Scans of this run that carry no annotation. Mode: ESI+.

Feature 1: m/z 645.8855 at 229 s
89.0587   484,
133.0840   544,
166.0895   167,
177.1113   186,
273.1599   115,
627.3544   118,
628.3425   143,
629.3187   107,
634.8958   187,
635.3996   168,
635.8966   111,
637.3701   202,
637.8701   147,
643.2518   147,
643.4089   370,
643.8972   213,
644.0019   148,
645.8858   1000

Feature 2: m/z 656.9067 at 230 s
87.0411   139,
89.0587   635,
133.0847   1000,
177.1122   565,
199.1232   172,
221.1451   115,
232.1294   291,
265.1623   200,
283.1750   101,
291.1787   104,
303.1722   175,
319.1648   181,
351.1588   141,
353.1693   90,
353.2150   90,
643.3501   108,
655.3538   316,
656.9036   308

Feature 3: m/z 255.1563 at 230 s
85.0659   71,
89.0614   68,
114.0542   80,
135.0664   83,
142.0949   77,
153.0166   83,
157.0827   56,
172.0480   71,
183.0924   86,
184.1499   68,
191.0365   103,
195.1217   74,
202.0187   59,
207.1473   97,
213.1151   115,
215.0954   80,
253.1502   68,
255.1567   1000

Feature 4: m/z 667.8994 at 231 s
89.0605   400,
133.0859   731,
144.0774   192,
146.0905   91,
175.0990   104,
177.1117   305,
178.1126   99,
188.1029   143,
193.0494   318,
609.3467   196,
656.9056   180,
657.3995   169,
659.3903   239,
659.8823   116,
665.4166   553,
665.9296   241,
666.3116   119,
667.8979   1000

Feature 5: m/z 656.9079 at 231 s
89.0601   1000,
133.0837   756,
177.1151   325,
188.0929   137,
221.1375   344,
232.1290   281,
279.1696   158,
287.1706   158,
298.1675   151,
319.1646   355,
333.1353   188,
353.2201   141,
516.2367   162,
534.2430   169,
648.4064   141,
653.3708   169,
655.3570   666,
656.9044   220

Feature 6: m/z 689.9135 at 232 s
87.0431   68,
89.0583   238,
133.0854   312,
166.0895   61,
177.1126   186,
178.1165   59,
276.1567   55,
463.1768   63,
678.9274   125,
679.4186   133,
681.3994   157,
681.8979   142,
682.4052   105,
686.3089   56,
687.2879   149,
687.4349   432,
687.9333   306,
689.9117   1000

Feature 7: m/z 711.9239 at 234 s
89.0591   333,
102.0717   122,
133.0864   517,
166.0852   125,
177.1116   361,
178.1158   135,
179.1158   127,
193.0502   242,
221.1383   226,
254.1400   138,
260.0900   140,
574.3417   127,
653.3720   132,
700.9321   475,
703.9086   197,
709.4407   800,
709.9506   358,
711.9238   1000

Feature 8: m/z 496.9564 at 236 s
89.0585   395,
102.0680   206,
133.0845   351,
146.0933   181,
155.0980   195,
166.0941   302,
175.0855   177,
177.1102   197,
199.1220   237,
221.1368   330,
232.1320   191,
243.1473   197,
396.3246   729,
397.3332   231,
414.3371   1000,
415.3365   258,
494.3001   183,
495.2968   177

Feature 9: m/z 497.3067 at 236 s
80.0543   75,
87.0443   120,
89.0584   749,
102.0666   286,
117.0895   105,
124.0813   315,
133.0859   1000,
144.0746   127,
146.0925   128,
155.1002   156,
166.0906   109,
168.1069   61,
177.1132   344,
199.1265   235,
221.1373   327,
243.1524   61,
415.3479   104,
494.2897   97

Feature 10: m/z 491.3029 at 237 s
80.0538   84,
87.0415   82,
89.0585   588,
102.0667   190,
103.0427   39,
124.0807   287,
133.0851   1000,
134.0873   40,
144.0728   45,
146.0947   193,
155.0988   265,
157.1004   36,
175.0981   49,
177.1120   521,
199.1246   152,
221.1399   165,
488.5887   37,
489.2412   41

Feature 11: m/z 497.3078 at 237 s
87.0428   137,
89.0584   1000,
91.0734   84,
102.0679   319,
103.0371   137,
126.0851   84,
133.0840   816,
144.0744   250,
155.0983   225,
166.0894   86,
177.1098   522,
188.1022   112,
203.0847   98,
210.1167   154,
221.1387   135,
265.1601   90,
281.1637   91,
397.3400   103

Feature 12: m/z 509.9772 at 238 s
89.0586   1000,
103.0716   100,
117.0913   95,
133.0857   944,
155.0978   179,
166.0894   252,
168.1104   111,
175.0947   157,
177.1118   461,
178.1132   106,
188.1032   259,
199.1277   394,
210.1160   129,
221.1386   361,
232.1230   128,
265.1643   118,
273.1480   100,
507.1842   114

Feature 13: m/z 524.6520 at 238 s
89.0591   764,
124.0785   405,
131.0711   269,
133.0836   980,
134.0894   233,
166.0906   761,
175.0945   279,
177.1115   1000,
190.1201   223,
199.1259   302,
210.1204   299,
213.0569   189,
221.1349   475,
243.1567   219,
254.1430   365,
327.1761   186,
375.2150   206,
520.6294   196

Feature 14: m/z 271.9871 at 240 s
137.0223   1000,
138.0283   39,
161.9523   74,
163.9448   22,
270.2349   20,
271.9875   299

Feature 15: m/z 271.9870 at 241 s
117.0690   31,
130.0749   22,
136.0060   31,
137.0222   1000,
137.0734   22,
137.9418   26,
138.0247   108,
161.9524   31,
163.9487   40,
201.1049   21,
213.0149   23,
223.1161   24,
225.1123   21,
236.0144   24,
245.9032   24,
260.0569   31,
270.2500   27,
271.9862   480

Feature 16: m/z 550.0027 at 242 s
80.0540   166,
87.0425   123,
89.0586   866,
102.0672   192,
124.0797   324,
131.0663   93,
133.0858   1000,
144.0755   63,
146.0967   98,
155.0998   350,
168.1060   103,
177.1118   556,
178.1164   57,
199.1271   211,
210.1122   79,
221.1398   281,
243.1508   84,
265.1620   94

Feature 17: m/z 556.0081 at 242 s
80.0540   222,
87.0416   343,
89.0602   864,
90.0599   161,
126.0886   176,
133.0864   1000,
144.0764   260,
146.0927   149,
155.0976   400,
166.0875   340,
177.1112   902,
199.1249   310,
221.1361   491,
243.1490   151,
265.1638   197,
287.8334   179,
437.2356   161,
548.3299   285

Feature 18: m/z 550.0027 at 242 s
80.0520   83,
87.0426   172,
89.0584   1000,
102.0680   115,
113.0574   87,
124.0823   119,
131.0693   119,
133.0860   966,
142.0891   91,
146.0928   219,
155.0979   344,
164.1015   68,
166.0901   109,
177.1110   850,
186.1157   86,
199.1256   240,
221.1383   253,
265.1578   137

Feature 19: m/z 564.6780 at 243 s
80.0532   134,
87.0434   79,
89.0585   717,
102.0672   142,
124.0804   306,
133.0844   1000,
134.0869   74,
146.0938   223,
155.0979   238,
164.1043   94,
177.1107   684,
188.1068   110,
190.1225   94,
199.1271   183,
221.1359   248,
243.1548   132,
265.1642   76,
283.1766   66

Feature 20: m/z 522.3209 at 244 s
133.0847   48,
154.0681   24,
180.1045   27,
199.1267   36,
210.1189   21,
224.1391   26,
255.0650   23,
290.8174   24,
302.1600   31,
310.1777   21,
383.2177   24,
406.2397   74,
437.6929   22,
441.2110   28,
456.1833   22,
467.3381   34,
499.2987   25,
522.3241   1000

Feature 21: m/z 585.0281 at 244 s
80.0570   119,
89.0595   1000,
133.0845   731,
161.1176   93,
177.1122   975,
188.1056   146,
199.1252   172,
210.1154   219,
221.1364   179,
243.1468   208,
253.1281   91,
254.1413   93,
265.1628   102,
270.8332   124,
276.1579   165,
283.1721   115,
309.1963   179,
579.3354   117

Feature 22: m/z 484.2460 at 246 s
126.0898   110,
166.0939   92,
180.1040   81,
188.1026   58,
197.1062   108,
199.1248   95,
211.1255   61,
235.1054   61,
271.1449   92,
281.1258   58,
299.1399   88,
320.2799   61,
331.1597   228,
359.1588   1000,
360.1639   243,
482.2189   88,
482.2682   66,
484.2480   484

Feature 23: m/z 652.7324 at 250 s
89.0603   591,
113.0625   146,
133.0858   1000,
146.0926   319,
155.0955   205,
166.0893   196,
168.1058   172,
177.1127   521,
188.1018   155,
221.1355   319,
254.1385   263,
362.2269   149,
427.2472   152,
429.2787   172,
509.2361   170,
512.2372   161,
532.2426   158,
649.3245   199

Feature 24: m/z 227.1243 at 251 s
142.8857   113,
144.9849   66,
156.0647   136,
167.0511   126,
172.0534   63,
178.9988   76,
179.0589   351,
180.0628   791,
186.0913   56,
198.0695   76,
207.0555   192,
208.0563   1000,
209.0595   258,
225.0658   215,
227.1265   944

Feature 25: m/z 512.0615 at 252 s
80.0545   182,
87.0418   167,
89.0579   1000,
102.0670   396,
108.0466   95,
124.0799   201,
133.0858   774,
146.0934   189,
155.0985   340,
159.1195   124,
177.1109   165,
190.1215   131,
199.1204   167,
221.1433   146,
233.7683   126,
243.1522   102,
452.2024   131,
496.3171   117

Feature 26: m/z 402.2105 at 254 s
83.0845   260,
111.0842   52,
124.0744   66,
126.0895   1000,
127.0925   79,
133.9702   47,
209.0699   60,
223.0852   538,
224.0875   169,
287.0879   45,
328.1747   51,
339.6676   247,
340.1711   108,
366.9624   51,
367.0022   102,
382.0131   66,
387.2610   61,
402.2128   411

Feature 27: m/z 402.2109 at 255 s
83.0858   227,
84.0898   37,
124.0739   41,
125.0805   47,
126.0901   1000,
127.0979   81,
133.9680   91,
223.0868   545,
224.0963   111,
262.1076   38,
267.1110   54,
276.1125   79,
284.1522   60,
301.1190   58,
339.6688   84,
366.9986   65,
377.0050   124,
402.2059   158

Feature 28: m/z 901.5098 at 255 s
164.1077   92,
298.1377   68,
359.1599   183,
431.2062   76,
457.2504   96,
466.2301   161,
467.2393   72,
509.2249   74,
621.3317   80,
633.3198   72,
686.3785   68,
733.2028   68,
758.4041   169,
883.5090   311,
884.5281   72,
899.4899   165,
899.5350   122,
901.5090   1000

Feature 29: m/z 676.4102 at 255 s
113.0565   84,
138.1714   92,
224.0615   86,
259.1454   90,
324.1245   86,
337.2017   79,
356.1122   81,
366.2189   79,
386.2463   143,
424.2296   98,
426.2463   75,
427.2413   86,
538.9818   75,
549.2948   77,
551.3160   128,
673.3535   88,
674.3821   248,
676.4076   1000

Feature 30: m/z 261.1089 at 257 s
79.0513   31,
109.1047   77,
171.1132   34,
179.0586   34,
195.9612   37,
200.0782   29,
214.0948   66,
230.1531   42,
239.1003   50,
243.1216   65,
250.2159   44,
251.0471   47,
256.9519   55,
259.1270   52,
261.1129   1000

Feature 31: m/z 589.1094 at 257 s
87.0417   203,
89.0579   744,
102.0694   181,
124.0789   227,
131.0714   129,
133.0856   1000,
146.0937   348,
155.1002   344,
168.1113   117,
177.1133   640,
188.1036   106,
195.1210   107,
199.1257   153,
221.1394   110,
243.1528   150,
265.1676   97,
403.1998   92,
466.2302   138

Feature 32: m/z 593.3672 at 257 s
89.0583   1000,
90.0617   122,
102.0679   314,
124.0787   122,
133.0824   491,
155.0993   417,
166.0874   242,
177.1097   304,
199.1247   222,
225.1383   127,
232.1296   120,
343.1693   150,
344.1815   127,
345.1748   372,
397.2491   115,
427.1588   110,
438.4702   120,
591.3231   192

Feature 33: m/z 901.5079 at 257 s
327.0309   60,
359.1583   180,
498.2603   79,
508.2480   94,
509.2618   60,
517.3045   68,
621.3305   74,
633.3301   151,
649.3192   94,
746.4263   68,
758.3986   165,
759.0118   63,
759.1903   59,
759.4251   72,
883.5102   387,
884.4850   62,
899.4865   173,
901.5148   1000

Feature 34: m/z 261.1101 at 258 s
137.9640   90,
143.0830   135,
201.1248   103,
214.2202   99,
214.9274   80,
215.0723   54,
237.1333   74,
258.8946   67,
259.1507   80,
261.1125   1000

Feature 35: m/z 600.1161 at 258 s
80.0542   121,
89.0583   908,
102.0666   283,
117.0897   138,
124.0801   323,
133.0852   1000,
146.0972   310,
155.0978   215,
177.1132   917,
179.1258   123,
188.1046   121,
190.1194   132,
199.1240   286,
210.1112   132,
221.1378   255,
232.1386   174,
243.1554   244,
353.2098   127

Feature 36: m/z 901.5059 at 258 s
170.1119   62,
331.1612   65,
343.1670   97,
344.1693   63,
359.1594   217,
466.2350   92,
509.2500   96,
515.3044   66,
633.3307   186,
758.4182   278,
881.4777   78,
882.4895   73,
883.4948   243,
884.4987   108,
885.5075   57,
899.4721   150,
899.5070   159,
901.5083   1000

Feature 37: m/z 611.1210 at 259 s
89.0585   148,
133.0856   207,
144.0735   53,
146.0934   44,
155.0973   77,
166.0916   35,
177.1112   134,
180.1015   1000,
199.1287   76,
221.1372   82,
246.1295   34,
265.1626   50,
301.1525   34,
302.1636   86,
303.1707   39,
305.1879   266,
306.1878   48,
570.3083   41

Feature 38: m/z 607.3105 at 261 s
124.0831   220,
148.0740   206,
166.0870   917,
180.1065   313,
291.1732   471,
293.1833   237,
299.1389   206,
301.1520   821,
302.1625   182,
346.1910   302,
406.2142   254,
421.2332   220,
464.2182   938,
465.2196   406,
466.2333   196,
589.3041   1000,
590.2978   340,
607.3165   577

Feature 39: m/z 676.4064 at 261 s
89.0582   107,
133.0861   142,
137.0524   45,
207.8707   47,
250.1619   46,
259.1395   58,
275.1721   45,
331.1622   47,
343.1568   86,
379.9736   46,
427.2315   47,
508.2766   46,
551.3273   81,
552.3425   47,
670.1420   66,
674.1509   53,
674.3843   88,
676.4073   1000

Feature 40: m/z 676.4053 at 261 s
89.0605   201,
124.0824   131,
133.0844   400,
144.0787   100,
155.1002   171,
177.1127   469,
210.0714   91,
221.1360   75,
243.1477   117,
257.1299   117,
259.1460   117,
260.1470   152,
343.1658   86,
426.2322   84,
490.1974   121,
552.1944   252,
616.2819   93,
676.4020   1000

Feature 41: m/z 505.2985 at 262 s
124.0815   100,
133.0842   142,
145.0900   84,
166.0962   98,
188.1138   67,
238.0794   65,
239.1670   63,
247.2569   109,
293.1844   79,
353.2760   73,
377.1688   103,
385.2513   123,
417.1874   67,
447.2984   128,
468.2091   69,
489.2735   134,
503.3167   79,
505.3008   1000

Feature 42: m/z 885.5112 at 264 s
343.1648   262,
344.1574   43,
345.1782   44,
421.1605   49,
468.2490   39,
510.2612   104,
517.3151   76,
561.3037   43,
633.3251   85,
634.3372   44,
635.3411   255,
636.3515   81,
760.4273   210,
761.4290   86,
881.4906   55,
882.5002   47,
883.4997   218,
885.5098   1000

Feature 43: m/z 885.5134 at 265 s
343.1639   192,
376.1992   41,
377.2092   31,
468.2485   62,
508.2422   78,
509.2482   55,
510.2616   82,
518.3258   38,
561.3036   35,
635.3428   235,
636.3513   115,
637.3603   35,
759.4238   68,
760.4305   256,
761.4294   96,
762.4241   35,
883.4946   315,
885.5136   1000

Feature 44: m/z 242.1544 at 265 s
97.9924   55,
117.0606   75,
144.0962   52,
156.9951   71,
158.0499   91,
159.0666   406,
160.0750   100,
167.8302   46,
172.0725   180,
173.0804   46,
192.9865   55,
215.0231   68,
221.0327   87,
232.1557   73,
240.1320   41,
242.1510   1000

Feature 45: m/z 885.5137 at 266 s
343.1650   193,
344.1683   31,
468.2476   54,
502.2904   26,
508.2410   35,
509.2411   26,
510.2602   61,
633.3196   30,
634.3391   46,
635.3386   262,
636.3489   87,
637.3491   33,
760.4254   190,
761.4290   90,
762.4313   32,
881.4905   31,
883.4984   175,
885.5161   1000

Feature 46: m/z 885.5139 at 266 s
325.1526   25,
343.1686   180,
344.1662   34,
502.2904   24,
509.2507   32,
510.2607   98,
561.3067   26,
633.3281   26,
634.3356   29,
635.3461   153,
636.3454   100,
637.3549   22,
760.4275   199,
761.4343   110,
762.4300   28,
881.4829   27,
883.4954   244,
885.5140   1000

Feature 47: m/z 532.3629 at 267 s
88.0368   114,
89.0603   510,
98.0968   140,
124.0759   148,
133.0860   570,
144.0773   305,
144.0997   618,
177.1098   234,
183.9876   140,
193.1130   128,
210.1179   140,
253.0077   142,
287.1628   148,
305.1746   134,
399.3208   154,
482.2586   120,
529.3067   188,
532.3607   1000

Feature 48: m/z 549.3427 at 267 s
145.0504   66,
189.0918   54,
216.0738   54,
225.1391   82,
229.8144   59,
255.1783   54,
299.1741   1000,
300.1818   588,
301.1872   93,
329.1549   57,
405.7094   54,
424.2615   68,
425.2665   139,
426.2709   71,
530.2880   89,
547.2505   55,
547.2895   61,
549.3455   805

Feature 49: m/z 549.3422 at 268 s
89.0599   523,
102.0672   285,
124.0786   341,
133.0874   229,
146.0948   186,
175.0861   220,
177.1143   678,
191.7675   173,
210.1239   189,
299.1738   981,
300.1821   728,
301.1897   291,
327.3784   192,
404.1955   164,
425.2600   384,
547.3458   186,
547.3733   195,
549.3470   1000

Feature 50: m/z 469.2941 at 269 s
141.0718   90,
147.1183   101,
159.1130   154,
185.1285   88,
252.1392   119,
269.1051   151,
271.1391   103,
280.2097   85,
289.1277   93,
305.1970   101,
309.1949   82,
321.0377   82,
388.0841   101,
413.3018   141,
431.1627   90,
461.2907   127,
462.2240   85,
469.2954   1000

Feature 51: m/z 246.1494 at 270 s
124.0853   170,
136.0868   54,
148.1174   66,
158.0595   106,
159.0680   288,
160.0713   50,
162.0583   54,
170.1006   52,
177.0651   64,
187.0891   52,
218.1473   42,
233.0359   46,
235.2875   46,
246.1494   1000

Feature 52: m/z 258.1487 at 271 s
130.0643   49,
131.0724   41,
154.0662   61,
158.0585   59,
159.0671   148,
172.0653   43,
173.0751   41,
174.0533   83,
175.0624   132,
176.0722   45,
183.0673   67,
188.0708   130,
196.0751   40,
212.1079   74,
217.1062   47,
249.2118   61,
252.9865   65,
258.1501   1000

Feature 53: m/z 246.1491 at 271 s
85.0981   49,
87.0252   78,
124.0848   113,
125.0871   56,
129.0522   42,
159.0677   355,
163.0543   58,
172.0733   71,
172.0885   64,
176.0737   36,
186.0915   133,
188.1001   49,
205.0402   60,
246.1513   1000

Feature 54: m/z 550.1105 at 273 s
89.0587   126,
100.1104   133,
102.0667   67,
124.0809   90,
133.0858   55,
177.1139   60,
219.0995   49,
231.0825   66,
250.7963   47,
272.9399   171,
300.1762   60,
309.1759   48,
547.3085   60,
547.3328   50,
547.3676   48,
548.0651   49,
548.3215   55,
550.1044   1000

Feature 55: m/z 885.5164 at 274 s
318.1953   24,
343.1642   270,
344.1669   40,
345.1670   23,
377.2057   22,
468.2498   25,
509.2528   27,
510.2622   67,
511.2591   22,
561.3144   32,
562.2912   27,
633.3296   34,
635.3467   252,
636.3522   66,
760.4304   254,
761.4283   125,
883.5000   177,
885.5125   1000

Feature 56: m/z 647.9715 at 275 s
87.0413   115,
89.0575   392,
102.0671   409,
124.0799   245,
133.0862   1000,
134.0863   103,
137.0605   113,
144.0748   121,
146.0925   217,
155.0997   187,
166.0896   153,
177.1099   624,
221.1449   221,
235.8127   129,
254.1420   111,
372.8167   409,
627.2821   103,
647.9703   873

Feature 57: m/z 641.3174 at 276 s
80.0541   200,
89.0599   1000,
102.0669   409,
124.0813   518,
126.0927   188,
133.0856   747,
146.0910   241,
155.1007   262,
177.1114   556,
199.1259   177,
221.1447   177,
301.1525   362,
302.1557   185,
329.1477   250,
429.1611   224,
431.1794   232,
516.2368   773,
641.3227   300

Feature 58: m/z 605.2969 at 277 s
89.0587   378,
102.0679   158,
124.0790   222,
133.0841   441,
146.0935   96,
168.1029   80,
177.1107   241,
229.1324   85,
243.1521   90,
254.1436   70,
273.1239   90,
287.1382   72,
289.1551   349,
291.1714   88,
293.1877   155,
330.1574   164,
480.2087   112,
605.2996   1000

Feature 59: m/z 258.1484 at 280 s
97.0946   50,
107.0843   44,
131.0927   36,
146.0591   53,
157.0645   35,
158.0596   148,
159.0687   91,
170.9993   30,
172.0720   52,
176.0666   80,
183.0673   56,
184.0740   92,
184.1146   54,
186.0750   46,
198.0891   80,
199.0941   62,
213.1076   42,
258.1488   1000

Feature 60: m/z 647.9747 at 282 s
117.0863   88,
121.0369   91,
131.0887   91,
133.0870   215,
146.0899   88,
163.0215   80,
237.0491   83,
276.9791   97,
351.1359   102,
360.2153   97,
372.8224   790,
401.2208   83,
413.2408   94,
428.2146   113,
475.9846   86,
573.3031   110,
595.3914   168,
647.9788   1000

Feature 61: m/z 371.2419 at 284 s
79.9834   25,
129.0686   30,
189.1611   22,
209.1482   24,
211.0460   26,
212.9129   26,
291.1863   27,
309.1385   30,
316.7056   22,
326.2513   25,
329.1938   125,
330.1923   22,
331.1910   25,
348.9999   34,
353.2329   42,
359.2417   24,
369.1586   26,
371.2391   1000

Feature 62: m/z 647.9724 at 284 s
89.0634   63,
115.9571   47,
133.0836   110,
146.0946   55,
164.0894   47,
177.1134   51,
221.1384   69,
274.1362   75,
287.1495   54,
317.1887   51,
372.8186   410,
373.8279   90,
398.8588   66,
403.8258   48,
501.2513   48,
576.8984   76,
615.2845   63,
647.9726   1000

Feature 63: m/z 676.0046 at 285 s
89.0588   53,
100.1098   150,
127.0939   52,
133.0830   69,
177.1106   101,
182.0788   46,
210.0980   48,
221.1136   43,
221.1396   42,
235.1278   43,
243.1438   78,
245.9487   46,
265.1589   52,
457.2161   48,
583.8663   61,
597.2585   43,
614.2762   46,
675.9998   1000

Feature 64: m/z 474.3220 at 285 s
149.0977   68,
183.1297   83,
184.8097   86,
208.1285   68,
209.1011   107,
228.1462   71,
255.0558   68,
363.0702   113,
439.2813   143,
439.9722   83,
440.3075   77,
449.0468   71,
452.1429   81,
456.3094   159,
457.3197   86,
468.2616   103,
472.3446   66,
474.3235   1000

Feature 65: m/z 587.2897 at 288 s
124.0790   78,
133.0851   60,
155.1001   36,
285.1228   64,
297.1244   51,
298.1333   49,
299.1394   730,
300.1463   68,
301.1487   44,
332.1784   41,
348.2143   51,
365.0832   40,
392.1894   37,
499.2300   37,
530.1655   47,
558.0108   93,
585.2717   189,
587.2856   1000

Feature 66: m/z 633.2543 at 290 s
89.0551   47,
133.0857   87,
177.1093   71,
257.1299   64,
267.1105   54,
271.1385   51,
299.1386   464,
300.1371   77,
301.1194   66,
302.1248   61,
344.1739   64,
345.1813   74,
427.1446   63,
429.1610   103,
468.2469   81,
515.2347   52,
593.3329   62,
633.2580   1000

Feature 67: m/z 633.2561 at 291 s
225.1035   104,
241.1022   125,
271.1106   95,
276.1643   87,
285.1235   99,
299.1373   605,
300.1468   190,
301.1515   128,
344.1802   169,
345.1753   93,
428.1641   99,
468.2448   98,
470.2645   170,
532.1658   101,
534.1750   125,
593.3301   191,
595.3477   139,
633.2531   1000

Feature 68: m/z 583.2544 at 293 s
104.0462   34,
177.0081   36,
207.1317   44,
239.1154   80,
253.1324   39,
260.1737   41,
269.1300   76,
297.1228   348,
298.1273   75,
299.1375   130,
322.8769   48,
356.1810   34,
368.1891   41,
439.2060   43,
510.1840   34,
566.1497   34,
581.3549   44,
583.2564   1000

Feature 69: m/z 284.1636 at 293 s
95.0504   89,
109.0632   68,
125.0942   66,
132.0408   140,
142.0624   84,
158.0338   58,
158.0563   145,
159.0262   71,
159.0652   58,
161.1370   126,
172.0760   134,
174.9891   76,
175.0573   89,
183.0705   126,
204.1040   68,
267.1607   74,
273.1369   95,
284.1643   1000

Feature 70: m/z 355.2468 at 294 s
81.0686   42,
103.0728   46,
105.0691   58,
107.0841   91,
109.0997   48,
133.1022   74,
147.1165   74,
151.0789   46,
159.1186   92,
191.1074   45,
213.7616   52,
254.2016   42,
279.2372   46,
310.2809   56,
320.9975   51,
337.2255   88,
353.2029   77,
355.2488   1000

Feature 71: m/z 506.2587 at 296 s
91.0518   62,
129.0659   101,
135.1232   76,
169.1042   79,
187.1479   79,
189.1651   97,
232.1264   65,
295.1974   69,
384.2631   63,
412.1808   65,
442.2419   85,
443.2367   83,
458.2112   62,
461.2199   97,
503.3565   97,
503.3962   65,
504.3199   62,
506.2565   1000

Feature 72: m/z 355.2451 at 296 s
103.0741   84,
110.0591   64,
114.0927   59,
117.0693   69,
135.1174   94,
157.0318   62,
173.1353   64,
185.0272   114,
194.0186   57,
227.0865   77,
265.2447   72,
302.1481   91,
317.1147   62,
337.2208   69,
351.0906   62,
353.1829   114,
353.2359   86,
355.2463   1000

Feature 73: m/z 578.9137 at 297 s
147.0435   124,
170.0485   77,
189.0890   125,
209.0643   86,
237.0559   195,
240.0936   81,
253.1344   105,
265.0485   521,
297.1229   369,
372.8205   1000,
373.8245   94,
391.9535   435,
392.9611   92,
532.2723   75,
560.9000   403,
561.8994   165,
576.3336   81,
578.9191   120

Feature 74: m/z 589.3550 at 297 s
180.1019   125,
241.0452   51,
297.1334   50,
303.1819   48,
346.0656   63,
371.2289   68,
393.2946   51,
411.2827   62,
440.1131   54,
468.2457   63,
531.3448   69,
558.0007   57,
570.4273   53,
574.1525   50,
586.2987   50,
586.3281   63,
587.2653   81,
589.3538   1000

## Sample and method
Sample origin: Homo sapiens
Instrument: maXis
Study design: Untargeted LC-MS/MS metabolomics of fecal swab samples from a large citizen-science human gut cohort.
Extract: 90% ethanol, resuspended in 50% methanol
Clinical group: unhealthy (not otherwise specified)
Material: feces
Dataset: AmericanGut3K dataset
